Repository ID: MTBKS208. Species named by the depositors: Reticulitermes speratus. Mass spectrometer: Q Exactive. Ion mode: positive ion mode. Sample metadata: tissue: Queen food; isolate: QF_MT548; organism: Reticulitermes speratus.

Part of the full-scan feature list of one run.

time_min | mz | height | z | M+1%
37.89 | 352.816 | 3.7e4 | - | -
37.92 | 645.486 | 3.0e4 | - | -
37.96 | 304.292 | 4.2e4 | - | -
37.96 | 305.269 | 3.6e4 | - | -
38.00 | 624.557 | 2.8e4 | - | -
38.00 | 908.259 | 2.6e4 | - | -
38.00 | 291.232 | 2.4e4 | - | -
38.00 | 349.850 | 2.3e4 | - | -
38.02 | 495.826 | 4.2e4 | - | -
38.02 | 365.866 | 3.3e4 | - | -
38.05 | 463.880 | 2.6e4 | - | -
38.05 | 646.758 | 2.3e4 | - | -
38.07 | 907.260 | 2.9e4 | - | -
38.07 | 304.205 | 2.7e4 | - | -
38.07 | 400.819 | 2.4e4 | - | -
38.07 | 446.007 | 2.3e4 | - | -
38.11 | 304.282 | 4.3e4 | - | -
38.11 | 488.792 | 3.0e4 | - | -
38.14 | 304.179 | 5.4e4 | - | -
38.14 | 288.217 | 4.1e4 | - | -
38.14 | 361.913 | 2.6e4 | - | -
38.14 | 377.846 | 2.3e4 | - | -
38.17 | 304.219 | 1.3e5 | - | -
38.17 | 304.272 | 1.1e5 | - | -
38.17 | 304.320 | 3.8e4 | - | -
38.17 | 287.243 | 2.7e4 | - | -
38.17 | 272.186 | 2.5e4 | - | -
38.17 | 379.249 | 2.4e4 | - | -
38.17 | 375.825 | 2.4e4 | - | -
38.21 | 574.556 | 6.5e4 | - | -
38.21 | 607.470 | 5.0e4 | - | -
38.21 | 319.872 | 2.6e4 | - | -
38.24 | 586.541 | 3.0e4 | - | -
38.24 | 401.262 | 2.5e4 | - | -
38.24 | 285.243 | 2.3e4 | - | -
38.27 | 730.575 | 5.3e4 | - | -
38.30 | 304.308 | 8.9e4 | - | -
38.30 | 511.829 | 2.8e4 | - | -
38.30 | 315.180 | 2.5e4 | - | -
38.30 | 465.802 | 2.4e4 | - | -
